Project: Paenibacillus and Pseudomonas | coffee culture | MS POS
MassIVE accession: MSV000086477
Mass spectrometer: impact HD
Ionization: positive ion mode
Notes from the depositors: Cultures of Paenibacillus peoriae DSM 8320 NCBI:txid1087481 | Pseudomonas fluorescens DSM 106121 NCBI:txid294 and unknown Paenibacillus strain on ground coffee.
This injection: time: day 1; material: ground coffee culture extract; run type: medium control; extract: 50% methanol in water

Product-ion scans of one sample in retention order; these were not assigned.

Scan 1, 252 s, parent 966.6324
++ 5-20%: 86.0484	211.1194	239.1167	723.4533	825.5517	835.5340 | +++ 20-100%: 310.1960	352.2112	393.2365	411.2515	451.2869	452.2892	492.3118	534.3259	552.3377	581.3660	633.3992	634.4013	651.4092	722.4464	963.5986	964.6045

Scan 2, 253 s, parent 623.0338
+ 0-5%: 287.9281	353.9446	395.9578	457.9784	478.9914	620.2192	620.4011	621.2397 | ++ 5-20%: 289.9240	331.9383	351.9472	393.9592	413.9662	415.9638	455.9825	475.9879	541.0034 | +++ 20-100%: 477.9850	540.0038	558.0132	623.0326

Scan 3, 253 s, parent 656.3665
+ 0-5%: 80.9848	86.0494	136.0389	156.0676	163.0075	184.0734	211.1162	253.1315	305.1736	653.3013 | ++ 5-20%: 70.0133	120.0409	183.1200	195.0589	230.1326	249.1722	282.1337	428.2141	654.2800	654.3493 | +++ 20-100%: 229.1306	281.1308

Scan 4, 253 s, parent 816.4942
++ 5-20%: 120.0428	157.0986	185.0975	229.1313	235.0846	310.1957	339.1884	474.2740	813.3519	813.4337	814.3148	816.4969 | +++ 20-100%: 86.0488	136.0381	245.1624	338.1947	473.2714	501.2703	502.2632	572.3102	573.3026	814.4403

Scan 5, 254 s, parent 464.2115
+ 0-5%: 165.0237	195.0570	351.2130	439.2140	462.1810	462.2864 | ++ 5-20%: 136.0381	182.0509	188.0605	190.0583	193.1054	221.1017	246.1268	255.1274 | +++ 20-100%: 187.0571	464.2126

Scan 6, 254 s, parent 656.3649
++ 5-20%: 70.0132	86.0488	120.0394	130.0257	136.0389	163.0056	183.1195	195.0579	211.1195	230.1377	258.1274	282.1354	286.1275	468.2023	653.2574	653.3150	654.2557	654.3149	654.3580	656.3626 | +++ 20-100%: 229.1307	281.1310

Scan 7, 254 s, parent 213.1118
++ 5-20%: 95.0138	105.0259	117.0175	123.0462	133.0395	135.0533	140.0121	144.0397	146.0632	154.0355	168.0406	173.0536	184.0522	193.0487	198.0588	198.0891	211.0623 | +++ 20-100%: 121.0351	122.0435	169.0466	170.0518	213.1129

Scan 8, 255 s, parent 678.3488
++ 5-20%: 70.0137	80.9841	86.0499	120.0406	183.1200	211.1160	228.1524	247.1193	305.1357	353.2171	390.2022	454.2286	495.2629	546.2525	566.2655 | +++ 20-100%: 195.0584	229.1305	565.2579	675.2980	676.2567	676.3442	678.3492

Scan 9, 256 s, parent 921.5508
+ 0-5%: 86.0484	110.0214	136.0362	151.0424	163.0062	195.0594	197.1726	211.1164	229.1304	267.1891	309.1614	354.2265	408.2366	467.3131	491.2787	590.3599	775.4837	918.5071	919.4276 | ++ 5-20%: 774.4765	919.5078 | +++ 20-100%: 921.5526

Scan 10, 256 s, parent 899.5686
+ 0-5%: 120.0405	155.0467	321.1483	397.1756	652.3343	896.4807	897.4102 | ++ 5-20%: 86.0484	216.0760	241.1319	326.2293	433.2350	468.2144	581.2977	581.4127	897.4837 | +++ 20-100%: 320.1460	354.2260	355.2306	467.3174	468.3205	580.4080

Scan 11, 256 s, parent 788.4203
+ 0-5%: 173.0601	183.1247	216.0811	228.1515	279.1202	281.1141	282.1649	374.1618	505.3265	704.4437	718.3798	772.3199	786.2817 | ++ 5-20%: 86.0492	195.0594	229.1325	717.3843	785.3314	785.3846	786.3737	786.4327 | +++ 20-100%: 788.4207

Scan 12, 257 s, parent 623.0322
+ 0-5%: 86.0486 | ++ 5-20%: 195.0610	281.1303	289.9224	331.9399	351.9460	353.9406	393.9601	413.9667	415.9653	455.9785	475.9876	541.0047	620.3963	621.2838 | +++ 20-100%: 477.9841	540.0039	558.0144	623.0325

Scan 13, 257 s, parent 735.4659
+ 0-5%: 136.0385	151.0418	159.0569	163.0054	211.1188	359.1562	393.1629	576.3719	621.3749	623.3848	732.2939	732.3527 | ++ 5-20%: 86.0483	120.0401	228.1481	229.1311	620.3603	622.3788	732.4375	733.3431 | +++ 20-100%: 733.4525	735.4667

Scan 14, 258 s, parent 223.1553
+ 0-5%: 96.9930	105.0253	147.0566	151.0541	163.0492	163.0890	180.0503	196.0707	203.0953 | ++ 5-20%: 83.0111	110.0040	112.0150	123.0120	124.0222	137.0331	138.0403	154.0681	180.0933 | +++ 20-100%: 111.0127	153.0676	181.1029	223.1564

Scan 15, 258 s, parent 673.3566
+ 0-5%: 70.0137	80.9854	154.0515	156.0697	159.0610	188.0427	191.0956	269.0791	335.1156	372.1550	442.2226	670.3993	671.2344 | ++ 5-20%: 86.0489	120.0396	195.0587	295.1463	371.1561	670.3250	671.3094	671.3715 | +++ 20-100%: 673.3580

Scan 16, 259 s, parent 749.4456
++ 5-20%: 86.0495	95.9979	120.0408	173.0605	183.1198	195.0589	207.1213	228.1437	236.1238	324.2133	352.2086	435.2547	465.3018	636.3600	746.3014	746.3613	746.4709	747.3221	747.3951	747.4565 | +++ 20-100%: 235.1202	749.4490

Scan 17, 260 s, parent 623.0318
+ 0-5%: 289.9233	329.9449	351.9473	353.9434	621.2589 | ++ 5-20%: 195.0586	251.1537	291.9222	331.9394	335.2072	393.9602	413.9661	415.9637	455.9824	457.9708	475.9887	541.0055 | +++ 20-100%: 477.9816	540.0043	558.0154	623.0328

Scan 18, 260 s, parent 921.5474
+ 0-5%: 86.0488	120.0392	136.0379	195.0578	211.1165	211.1906	229.1317	309.1646	320.1442	408.2412	491.2748	493.3729	590.3522	606.4584	607.3107	774.4796	775.4746	918.5105	919.4558	919.5195 | ++ 5-20%: 267.1857 | +++ 20-100%: 921.5511

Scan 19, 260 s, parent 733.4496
+ 0-5%: 229.1302	263.1140	359.1432	396.2337	420.1820	421.1481	621.3642	730.4828	731.2838 | ++ 5-20%: 86.0473	120.0388	195.0577	211.1222	335.2046	355.1741	620.3629	622.3834	730.3253	730.4123	731.3561	731.4612 | +++ 20-100%: 733.4519

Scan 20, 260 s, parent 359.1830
+ 0-5%: 82.0147	224.0470 | ++ 5-20%: 96.0362	121.0588	139.0934	172.0788	285.1774	286.1816	332.1907 | +++ 20-100%: 138.0903	331.1865

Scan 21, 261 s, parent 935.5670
+ 0-5%: 321.2014	339.1962	394.2393	438.2708	522.3144	803.5151	932.4915	932.5660	933.5358 | ++ 5-20%: 225.0994	310.1959	393.2410	437.2676	521.3133	619.3796	620.3891	690.4218	691.4360	788.5017 | +++ 20-100%: 338.1929	520.3109	935.5664

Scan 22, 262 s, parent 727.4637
+ 0-5%: 171.0797	285.1660	296.1534	485.2813 | ++ 5-20%: 72.0293	86.0483	157.0998	185.0993	245.1637	314.1634	366.2287	384.2387	395.2265	414.2405	596.3641 | +++ 20-100%: 295.1483	313.1599	394.2231	412.2352	413.2391	483.2765	484.2786

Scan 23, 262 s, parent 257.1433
+ 0-5%: 116.9450	162.0200 | ++ 5-20%: 80.9848	96.9931	98.9303	103.0088	106.0311	108.9975	109.0324	123.0161	154.0694	166.0785	187.0569	213.0520	214.0616	227.0614	228.1018 | +++ 20-100%: 105.0267	124.0237	137.0327	153.0678	257.1424

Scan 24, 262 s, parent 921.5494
+ 0-5%: 327.2150	380.2402	591.3583	680.4163	919.4401 | ++ 5-20%: 86.0476	120.0400	211.1883	267.1873	309.1670	320.1451	408.2397	483.2716	491.2846	492.2842	509.2941	590.3527	608.3727	679.4076	774.4750	919.4949 | +++ 20-100%: 921.5497

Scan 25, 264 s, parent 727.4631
+ 0-5%: 485.2818 | ++ 5-20%: 72.0299	86.0485	136.0378	157.0993	185.0977	245.1635	314.1638	366.2251	384.2394	388.2112	395.2251	398.2300	416.2119	596.3624 | +++ 20-100%: 295.1476	313.1604	394.2231	412.2351	413.2387	483.2757	484.2796

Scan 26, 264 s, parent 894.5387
+ 0-5%: 70.0134	86.0484	120.0386	163.0075	195.0575	320.1441	327.2135	328.2103	354.2260	398.2272	440.3003	441.3072	467.3165	554.3962	748.4656	891.4147	891.4756	892.3151	892.4390	892.5197 | ++ 5-20%: 747.4668 | +++ 20-100%: 894.5397

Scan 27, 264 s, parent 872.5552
+ 0-5%: 299.2157	412.3092	442.3097 | ++ 5-20%: 86.0489	155.0474	214.1182	227.1505	319.1611	321.1486	328.2156	433.2368	554.3979 | +++ 20-100%: 320.1451	327.2131	440.3042	441.3073	553.3940

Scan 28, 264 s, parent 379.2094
++ 5-20%: 80.9844	137.0227	195.0582	208.1183	209.1023	210.1064	218.1045	219.0839	240.0791	275.1580	276.1580	294.1687	362.1218	377.1348	377.2037 | +++ 20-100%: 292.1836	293.1852	302.1709	303.1728	376.2483	377.2519	379.2071

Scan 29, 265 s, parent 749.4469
+ 0-5%: 86.0484	195.0580	229.1297	282.1670	398.2311	436.2361	437.2657	523.2708	590.3491	592.3364	618.3438	637.3636	638.3692	640.3300	705.4217	731.4390	746.3397	746.4572	747.3638	747.4565 | ++ 5-20%: 636.3574 | +++ 20-100%: 749.4467

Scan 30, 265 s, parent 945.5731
+ 0-5%: 86.0491	155.0485	195.0581	229.1299	245.1615	320.1426	377.1717	398.2318	440.3007	492.2823	591.3674	609.3656	680.4088	814.4804	832.4847	833.4888	901.5389	942.4662	942.5153	943.3455	943.4908 | +++ 20-100%: 945.5714

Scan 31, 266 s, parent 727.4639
+ 0-5%: 285.1634	725.3148 | ++ 5-20%: 72.0294	86.0486	136.0370	157.0988	185.0997	245.1637	314.1643	366.2280	384.2379	395.2284	414.2414	416.2111	596.3678 | +++ 20-100%: 295.1474	313.1602	394.2232	412.2343	413.2364	483.2756	484.2799

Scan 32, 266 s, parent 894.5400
+ 0-5%: 86.0480	159.0586	195.0586	211.1211	216.0730	227.0784	320.1463	327.2103	354.2218	440.3058	467.3178	564.3450	581.2883	747.4675	748.4633	891.3284	891.4129	891.5023	892.3733	892.4280 | ++ 5-20%: 892.5231 | +++ 20-100%: 894.5396

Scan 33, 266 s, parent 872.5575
+ 0-5%: 120.0430	159.0560	227.1491	319.1577	870.4053 | ++ 5-20%: 155.0469	195.0603	214.1202	321.1495	325.1928	328.2146	433.2381	438.2893	554.3940	869.4559	870.4987 | +++ 20-100%: 86.0485	320.1437	327.2120	440.3050	441.3087	553.3943

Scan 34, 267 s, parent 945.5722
+ 0-5%: 86.0484	309.1653	310.1964	352.2112	393.2392	409.2404	451.2865	492.2790	590.3561	591.3588	633.3967	680.4086	814.4784	832.4863	833.4853	927.5676	942.4680	942.5298	943.4758 | +++ 20-100%: 945.5729

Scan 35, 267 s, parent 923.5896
++ 5-20%: 196.0685	272.1408	281.1661	282.1665	310.1678	380.2451	409.2438	592.3591	609.3685	792.4954	921.5450 | +++ 20-100%: 309.1643	408.2399	491.2819	492.2844	509.2947	510.2954	590.3549	591.3582	608.3660	679.4067	680.4079

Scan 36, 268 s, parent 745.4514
+ 0-5%: 195.0597	308.1379	313.1623	412.2369	421.2332	483.2765	534.3243	545.3660	546.3716	636.3604	688.4296	689.4282 | +++ 20-100%: 745.4517

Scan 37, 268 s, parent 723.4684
+ 0-5%: 174.0642	394.2255	410.2931	440.2926	483.2768	552.3843 | ++ 5-20%: 286.1579	297.2009	326.2005	412.2346	439.2922	551.3768 | +++ 20-100%: 86.0486	173.0608	325.1971	438.2890

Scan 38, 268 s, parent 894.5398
+ 0-5%: 86.0482	216.0737	239.1557	320.1464	321.1495	327.2118	328.2162	352.2472	440.3064	441.3069	465.3405	483.2779	596.3713	652.3379	745.4410	748.4725	891.4156	891.5145	892.4094	892.5209 | ++ 5-20%: 747.4669 | +++ 20-100%: 894.5411

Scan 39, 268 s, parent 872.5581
+ 0-5%: 227.1515	442.3095 | ++ 5-20%: 86.0481	155.0482	214.1162	319.1599	321.1475	328.2166	433.2377	554.3983 | +++ 20-100%: 320.1458	327.2130	440.3049	441.3077	553.3922

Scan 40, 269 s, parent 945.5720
+ 0-5%: 309.1640	320.1445	393.2416	409.2428	440.3072	591.3591	609.3676	633.4020	680.4050	681.4046	786.4744	832.4860	833.4859	901.5551 | +++ 20-100%: 945.5724

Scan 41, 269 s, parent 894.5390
+ 0-5%: 86.0492	239.1534	320.1465	327.2137	328.2163	352.2466	440.3023	441.3051	465.3367	483.2751	578.4229	747.4675	748.4711	749.4698	892.5230 | +++ 20-100%: 894.5399

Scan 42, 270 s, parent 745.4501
+ 0-5%: 95.9986	195.0581	271.1285	308.1431	313.1556	394.2216	398.2323	412.2348	483.2775	545.3615	546.3658	636.3548	637.3597	688.4249	689.4328	707.3325	742.3073	742.4197	743.2906	743.3616	743.4089 | +++ 20-100%: 745.4517

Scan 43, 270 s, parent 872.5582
+ 0-5%: 227.1515	442.3108 | ++ 5-20%: 86.0484	155.0470	214.1170	321.1489	328.2162	433.2361	554.3961 | +++ 20-100%: 320.1448	327.2132	440.3047	441.3080	553.3937

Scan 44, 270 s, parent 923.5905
++ 5-20%: 196.0685	201.0955	272.1414	281.1670	310.1685	380.2422	409.2426	510.2948	516.3359	592.3587	609.3657	792.4926 | +++ 20-100%: 309.1640	408.2410	491.2812	492.2857	509.2926	590.3542	591.3565	608.3641	679.4049	680.4091

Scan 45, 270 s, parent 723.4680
+ 0-5%: 136.0375	174.0614	295.1510	384.2395	437.1893	720.3744 | ++ 5-20%: 120.0399	188.0420	195.0577	286.1587	297.1985	313.1601	326.2005	394.2254	412.2354	439.2936	483.2804	721.3348 | +++ 20-100%: 86.0481	173.0601	325.1975	438.2902

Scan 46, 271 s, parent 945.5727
+ 0-5%: 86.0485	159.0590	320.1446	439.2400	440.3043	491.2813	495.3480	517.3349	590.3575	591.3583	592.3607	602.4319	630.4252	680.4112	832.4908	833.4875	901.5496	942.4102	942.5051	943.5051	943.5734 | +++ 20-100%: 945.5724

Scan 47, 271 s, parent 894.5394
+ 0-5%: 86.0495	195.0602	239.1532	320.1430	325.1986	327.2131	377.1707	433.2330	437.1837	441.3129	465.3353	466.3336	483.2744	578.4324	748.4714	749.4738	891.5152	892.3779 | ++ 5-20%: 352.2479	747.4659	892.5234 | +++ 20-100%: 894.5404

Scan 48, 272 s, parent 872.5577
+ 0-5%: 70.0122	227.1525	437.1919	555.2992	869.4362 | ++ 5-20%: 86.0492	155.0469	214.1170	321.1470	325.1994	328.2166	337.2179	433.2386	438.2890	441.3070	442.3077	554.3980	870.4985 | +++ 20-100%: 320.1449	327.2133	440.3051	553.3925

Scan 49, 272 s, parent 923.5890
++ 5-20%: 272.1422	295.1884	394.2625	409.2441	477.3021	495.3191	792.4961	921.5143	922.0159 | +++ 20-100%: 281.1658	309.1651	408.2401	491.2821	492.2867	509.2927	576.3727	590.3556	591.3570	608.3667	665.4250	679.4061	680.4124

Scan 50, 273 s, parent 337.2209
+ 0-5%: 105.0268	110.0550	159.0495	165.0800	201.0743	210.0655	215.0408	224.0796	243.0713	243.0887	264.1185	278.1017	291.1091	294.1263	321.0938	322.1028	335.1678 | ++ 5-20%: 80.9827	293.1395	309.2033	335.1239 | +++ 20-100%: 337.2202

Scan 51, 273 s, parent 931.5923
+ 0-5%: 86.0485	211.1165	295.1840	311.2188	320.1468	325.1960	377.1709	392.2462	505.3340	537.3983	577.3777	666.4300	772.5026	800.4900	818.5038	819.5192	887.5645	927.5618	928.5691 | ++ 5-20%: 929.5774 | +++ 20-100%: 931.5926

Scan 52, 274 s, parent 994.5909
+ 0-5%: 395.2242	396.2357 | ++ 5-20%: 313.1602	320.1471	394.2247	399.2151	413.2383	485.2841	513.3079	583.3444	584.3503	597.3662	709.4553	710.4530	991.5877	992.5866	994.6012 | +++ 20-100%: 412.2357	483.2763	484.2788	512.3051	596.3668

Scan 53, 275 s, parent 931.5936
+ 0-5%: 86.0482	311.2159	320.1466	377.1727	424.3093	577.3789	666.4261	800.5000	818.5074	819.5071	887.5601	927.5631	928.5687	929.5712 | +++ 20-100%: 931.5923

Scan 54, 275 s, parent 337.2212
++ 5-20%: 80.9836	95.0017	147.0447	152.1063	180.0608	188.0370	195.0623	228.1136	262.0729	262.1033	264.0873	265.1221	265.2038	270.0939	292.9697	293.1059	293.1503	295.1271	309.2024	311.2207	335.1092 | +++ 20-100%: 337.2203

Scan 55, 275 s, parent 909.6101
++ 5-20%: 267.1870	296.1870	311.2172	366.2638	371.2159	377.1704	395.2630	424.3091	496.3166	595.3860	778.5160 | +++ 20-100%: 182.0875	295.1847	394.2599	477.3022	478.3043	495.3124	576.3740	577.3774	594.3856	665.4251	666.4272

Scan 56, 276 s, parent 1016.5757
+ 0-5%: 86.0486	295.1857	309.1639	404.2112	408.2396	438.2903	477.3110	495.3129	509.3007	576.3743	591.3604	608.3760	665.4299	679.4049	1012.6280	1013.5035	1013.5814	1014.4928	1014.5788 | ++ 5-20%: 491.2839	590.3528 | +++ 20-100%: 1016.5751

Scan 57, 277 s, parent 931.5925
+ 0-5%: 325.1959	377.1704	378.1743	438.2903	439.2889	666.4326	818.5044	819.5118	928.5615	929.5688 | +++ 20-100%: 931.5922

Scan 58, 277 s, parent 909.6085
++ 5-20%: 154.0878	267.1861	272.1408	296.1873	366.2618	371.2161	395.2622	496.3171	578.3818	595.3873	778.5136 | +++ 20-100%: 182.0875	295.1842	394.2598	477.3022	478.3050	495.3124	576.3744	577.3773	594.3850	665.4255	666.4296

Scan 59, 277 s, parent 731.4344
+ 0-5%: 437.2655	487.2554	505.2590	506.2661	520.3090	572.3406	573.3465	600.3385	620.3553 | ++ 5-20%: 618.3470	619.3527 | +++ 20-100%: 731.4354

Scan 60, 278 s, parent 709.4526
+ 0-5%: 86.0494	184.1012	195.0599	254.1295	320.1454 | ++ 5-20%: 72.0286	157.1002	171.0802	183.0820	185.0985	245.1631	296.1525	366.2245	466.2683	578.3567 | +++ 20-100%: 295.1482	394.2236	395.2270	465.2649

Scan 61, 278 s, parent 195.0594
+ 0-5%: 108.9966 | ++ 5-20%: 83.0116	123.0027	139.0319 | +++ 20-100%: 110.0285	138.0289	195.0594

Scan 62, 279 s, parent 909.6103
++ 5-20%: 154.0882	267.1880	272.1418	296.1881	366.2634	371.2175	395.2617	496.3159	578.3803	595.3902	778.5137 | +++ 20-100%: 182.0876	295.1843	394.2601	477.3019	478.3043	495.3121	576.3743	577.3791	594.3862	665.4255	666.4296

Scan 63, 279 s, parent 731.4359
+ 0-5%: 86.0482	120.0404	195.0581	295.1523	324.1762	407.2162	417.2033	437.2624	487.2457	505.2563	506.2643	520.3075	556.3478	572.3410	573.3510	600.3378	620.3560	728.4062	729.3514 | ++ 5-20%: 618.3476	619.3505 | +++ 20-100%: 731.4359
